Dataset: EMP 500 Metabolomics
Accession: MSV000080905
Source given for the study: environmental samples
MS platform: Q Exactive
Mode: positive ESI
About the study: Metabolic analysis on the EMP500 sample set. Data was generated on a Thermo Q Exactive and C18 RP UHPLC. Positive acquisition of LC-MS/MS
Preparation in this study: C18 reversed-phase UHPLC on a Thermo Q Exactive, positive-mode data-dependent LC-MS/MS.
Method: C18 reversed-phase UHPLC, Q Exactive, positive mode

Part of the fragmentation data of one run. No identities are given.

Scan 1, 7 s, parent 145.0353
56.965 = 42 | 84.960 = 999 | 97.008 = 47 | 99.044 = 32 | 100.112 = 42 | 102.970 = 226 | 120.981 = 100 | 122.019 = 586

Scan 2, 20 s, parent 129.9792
55.935 = 108 | 56.965 = 251 | 60.958 = 101 | 84.960 = 207 | 88.953 = 999 | 88.990 = 128 | 97.008 = 251 | 101.025 = 148 | 102.022 = 375 | 106.004 = 149 | 106.963 = 246 | 107.001 = 336 | 120.033 = 145 | 124.974 = 110

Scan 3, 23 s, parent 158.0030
55.935 = 169 | 58.066 = 67 | 74.931 = 61 | 78.997 = 64 | 84.960 = 326 | 97.008 = 350 | 102.970 = 73 | 106.992 = 409 | 111.968 = 70 | 125.003 = 999 | 128.951 = 171 | 135.945 = 90 | 141.970 = 58 | 146.961 = 133

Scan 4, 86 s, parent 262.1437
84.960 = 197 | 256.882 = 39 | 262.144 = 999

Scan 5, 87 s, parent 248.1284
66.075 = 23 | 80.948 = 70 | 84.960 = 213 | 107.114 = 31 | 124.087 = 163 | 162.043 = 37 | 171.014 = 28 | 192.911 = 39 | 210.920 = 31 | 224.896 = 35 | 224.928 = 48 | 230.120 = 38 | 242.906 = 58 | 248.128 = 999

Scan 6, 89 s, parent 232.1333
84.960 = 136 | 102.970 = 20 | 109.993 = 13 | 158.928 = 59 | 176.939 = 127 | 190.099 = 16 | 204.934 = 89 | 208.956 = 65 | 222.944 = 27 | 232.134 = 999

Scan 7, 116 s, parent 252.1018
70.034 = 22 | 80.948 = 46 | 82.945 = 35 | 84.960 = 100 | 143.083 = 21 | 210.951 = 53 | 218.931 = 28 | 234.149 = 96 | 252.102 = 999

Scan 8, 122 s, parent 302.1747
55.051 = 16 | 84.960 = 131 | 91.054 = 26 | 102.091 = 24 | 124.164 = 20 | 149.090 = 19 | 176.953 = 18 | 199.967 = 22 | 237.908 = 29 | 256.882 = 43 | 284.128 = 31 | 302.175 = 999

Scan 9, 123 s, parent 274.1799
84.960 = 29 | 158.928 = 8 | 176.938 = 12 | 204.933 = 8 | 210.951 = 21 | 222.943 = 5 | 228.961 = 6 | 232.928 = 73 | 250.940 = 35 | 256.132 = 11 | 274.180 = 999

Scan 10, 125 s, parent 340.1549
80.948 = 110 | 168.900 = 27 | 203.988 = 26 | 259.223 = 30 | 311.996 = 26 | 316.944 = 32 | 322.142 = 143 | 340.154 = 999

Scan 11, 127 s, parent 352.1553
58.961 = 34 | 80.948 = 58 | 117.083 = 41 | 352.155 = 999

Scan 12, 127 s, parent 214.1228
84.960 = 51 | 88.076 = 35 | 90.903 = 10 | 131.930 = 77 | 132.889 = 20 | 133.101 = 9 | 141.000 = 10 | 149.941 = 210 | 150.901 = 30 | 158.928 = 32 | 176.939 = 51 | 194.950 = 13 | 204.933 = 34 | 214.123 = 999

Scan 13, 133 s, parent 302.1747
63.084 = 13 | 84.960 = 62 | 91.055 = 25 | 102.970 = 17 | 237.908 = 19 | 243.142 = 15 | 256.135 = 19 | 256.883 = 72 | 284.128 = 19 | 284.160 = 18 | 302.175 = 999

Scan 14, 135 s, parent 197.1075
73.029 = 57 | 74.931 = 173 | 112.975 = 14 | 113.963 = 108 | 115.957 = 64 | 119.050 = 14 | 119.951 = 15 | 126.956 = 18 | 131.974 = 33 | 133.951 = 20 | 133.968 = 150 | 151.979 = 106 | 179.107 = 17 | 197.107 = 999

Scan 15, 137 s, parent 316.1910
62.061 = 107 | 80.948 = 30 | 81.070 = 114 | 84.960 = 27 | 95.086 = 25 | 102.092 = 88 | 105.900 = 23 | 115.040 = 91 | 123.117 = 438 | 271.138 = 117 | 298.144 = 58 | 298.178 = 37 | 316.188 = 999

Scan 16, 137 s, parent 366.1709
51.963 = 22 | 80.948 = 53 | 82.945 = 30 | 258.100 = 28 | 320.166 = 33 | 348.163 = 55 | 366.170 = 999

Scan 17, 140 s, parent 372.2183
66.052 = 32 | 80.948 = 57 | 83.021 = 34 | 89.060 = 59 | 112.865 = 32 | 133.086 = 76 | 165.165 = 36 | 221.916 = 37 | 341.344 = 34 | 354.207 = 61 | 372.219 = 999

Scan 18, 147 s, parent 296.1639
77.034 = 15 | 84.960 = 57 | 101.060 = 25 | 176.939 = 17 | 186.923 = 17 | 195.040 = 14 | 204.933 = 71 | 214.918 = 62 | 226.917 = 14 | 232.929 = 285 | 250.939 = 149 | 278.152 = 17 | 281.137 = 15 | 296.164 = 999

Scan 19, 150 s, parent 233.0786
50.959 = 44 | 51.070 = 36 | 80.948 = 39 | 84.960 = 246 | 93.116 = 43 | 176.939 = 60 | 210.951 = 222 | 211.752 = 64 | 233.079 = 999

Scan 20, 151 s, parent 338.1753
59.996 = 16 | 80.948 = 20 | 133.822 = 21 | 142.895 = 19 | 142.908 = 18 | 320.128 = 30 | 320.164 = 78 | 338.175 = 999

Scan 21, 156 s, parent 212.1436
60.074 = 18 | 71.017 = 18 | 82.945 = 33 | 84.960 = 36 | 88.953 = 103 | 89.060 = 25 | 116.086 = 23 | 193.121 = 24 | 212.144 = 999

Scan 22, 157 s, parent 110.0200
56.965 = 48 | 77.999 = 83 | 79.018 = 55 | 86.007 = 34 | 87.004 = 999 | 88.004 = 47 | 88.023 = 34 | 96.009 = 104 | 97.010 = 31

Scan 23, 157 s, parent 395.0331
349.028 = 74 | 367.038 = 693 | 370.027 = 46 | 385.049 = 999 | 386.054 = 41 | 395.036 = 34

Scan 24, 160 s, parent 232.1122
84.960 = 16 | 187.115 = 133 | 190.124 = 12 | 208.954 = 13 | 228.101 = 11 | 232.112 = 999

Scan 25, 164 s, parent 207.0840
84.960 = 999 | 102.970 = 216 | 120.981 = 70 | 125.986 = 181 | 143.997 = 349 | 147.026 = 56 | 157.102 = 39 | 161.042 = 43 | 162.007 = 44 | 165.114 = 41 | 207.083 = 193

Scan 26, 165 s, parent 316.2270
90.097 = 22 | 102.092 = 42 | 172.985 = 26 | 270.149 = 51 | 298.146 = 77 | 298.178 = 32 | 316.227 = 999

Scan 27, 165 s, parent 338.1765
50.046 = 23 | 80.948 = 43 | 87.896 = 31 | 232.285 = 33 | 293.120 = 37 | 320.127 = 103 | 320.164 = 123 | 338.175 = 999

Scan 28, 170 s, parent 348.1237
50.987 = 34 | 80.948 = 52 | 88.925 = 42 | 103.106 = 43 | 123.117 = 47 | 302.210 = 53 | 330.113 = 92 | 348.123 = 999

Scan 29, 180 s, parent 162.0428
73.029 = 52 | 80.945 = 99 | 84.960 = 737 | 102.970 = 60 | 115.970 = 68 | 116.966 = 492 | 117.980 = 51 | 121.016 = 271 | 138.986 = 76 | 139.027 = 424 | 139.982 = 999 | 140.030 = 203 | 145.065 = 82 | 162.043 = 406

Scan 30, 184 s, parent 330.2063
53.989 = 24 | 80.094 = 24 | 109.090 = 25 | 125.946 = 27 | 152.106 = 33 | 208.009 = 26 | 254.316 = 33 | 268.893 = 29 | 272.006 = 29 | 284.164 = 107 | 312.160 = 172 | 312.235 = 33 | 313.143 = 45 | 330.206 = 999
